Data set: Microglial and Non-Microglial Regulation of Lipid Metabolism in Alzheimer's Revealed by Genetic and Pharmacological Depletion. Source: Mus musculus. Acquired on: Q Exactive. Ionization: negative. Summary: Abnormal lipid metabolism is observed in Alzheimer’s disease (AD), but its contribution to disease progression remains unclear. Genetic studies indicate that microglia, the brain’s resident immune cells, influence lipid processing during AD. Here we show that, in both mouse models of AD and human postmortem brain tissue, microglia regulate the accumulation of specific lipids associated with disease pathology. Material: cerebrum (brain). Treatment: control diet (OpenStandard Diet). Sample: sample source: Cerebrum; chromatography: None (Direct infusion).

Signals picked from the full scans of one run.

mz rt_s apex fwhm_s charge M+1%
812.442 148 3.0e4 5 - -
696.485 148 3.0e4 12 - -
772.985 149 3.1e4 4 - -
724.985 150 4.0e4 19 - -
842.544 150 4.6e4 51 - -
747.477 150 3.2e4 12 - -
808.568 151 3.3e4 10 - -
730.545 151 3.2e4 10 - -
855.498 151 3.2e4 8 - -
879.604 151 3.4e4 23 - -
718.464 153 2.6e5 122 - -
927.614 153 1.9e5 10 - -
629.372 153 1.7e5 140 - -
574.313 153 1.5e5 123 - -
957.624 153 6.7e4 38 - -
809.430 153 4.9e4 4 - -
787.393 153 3.7e4 18 - -
880.633 153 3.7e4 20 - -
920.940 153 3.6e4 24 - -
859.427 153 3.6e4 6 - -
841.540 153 3.3e4 5 - -
796.445 153 3.3e4 5 - -
720.470 153 3.1e4 34 - -
825.452 153 3.0e4 8 - -
804.573 153 1.2e5 122 - -
719.397 153 1.1e5 70 - -
689.386 153 4.2e4 79 - -
802.513 153 3.6e4 9 - -
760.620 153 3.3e4 43 - -
806.544 153 3.2e4 7 - -
993.924 153 3.1e4 12 - -
574.955 153 3.1e4 10 - -
984.812 154 7.3e4 113 - -
765.308 154 3.7e4 9 - -
760.484 154 3.3e4 7 2 90
653.306 154 3.2e4 12 - -
838.538 154 3.1e4 3 - -
834.619 154 3.1e4 15 - -
596.590 154 3.0e4 13 - -
812.540 154 5.5e4 9 - -
607.470 154 3.2e4 23 - -
820.561 154 3.1e4 9 - -
948.859 154 3.1e4 15 - -
909.424 155 3.5e4 10 - -
593.448 155 3.2e4 10 - -
617.945 157 3.6e4 9 - -
721.519 157 3.1e4 4 - -
620.960 157 3.0e4 9 - -
668.961 158 3.2e4 28 - -
782.495 158 3.0e4 4 - -
831.535 160 3.4e4 21 - -
576.243 160 3.0e4 5 - -
929.621 161 3.8e4 18 - -
944.541 161 3.5e4 6 - -
653.306 161 3.4e4 13 - -
776.435 161 3.2e4 16 - -
772.395 162 5.1e4 84 - -
812.577 162 3.4e4 54 - -
598.494 162 3.0e4 12 - -
841.540 163 3.6e4 18 - -
958.789 163 3.4e4 8 - -
812.537 164 5.8e4 24 - -
650.401 164 3.6e4 66 - -
743.439 164 3.6e4 19 - -
927.933 164 3.5e4 28 - -
805.470 164 3.0e4 17 - -
708.935 165 3.8e4 19 - -
680.361 165 3.4e4 14 - -
801.545 165 3.3e4 7 - -
633.476 165 3.3e4 51 - -
591.949 165 3.3e4 9 - -
726.438 166 3.3e4 4 - -
668.581 168 3.2e4 28 - -
730.545 168 3.0e4 40 - -
890.930 168 3.0e4 4 - -
760.484 169 4.1e4 60 - -
584.949 169 3.2e4 3 - -
641.946 169 3.3e4 23 - -
747.476 170 3.8e4 17 - -
812.536 171 6.6e4 44 - -
807.534 171 3.5e4 22 - -
557.386 171 3.4e4 3 - -
940.826 171 3.1e4 16 - -
821.854 171 3.1e4 9 - -
735.476 171 4.3e4 11 - -
781.516 171 3.7e4 57 - -
841.929 171 3.2e4 13 - -
832.604 171 3.1e4 25 - -
713.491 171 3.1e4 4 - -
818.529 172 3.9e4 11 - -
768.954 172 3.5e4 19 - -
723.454 172 3.3e4 37 - -
974.827 173 4.1e4 43 - -
726.438 173 3.0e4 13 - -
728.009 173 5.1e4 15 - -
568.967 173 3.6e4 74 - -
791.935 173 3.5e4 14 - -
896.978 173 3.2e4 28 - -
880.633 174 3.1e4 8 - -
893.534 175 3.1e4 8 - -
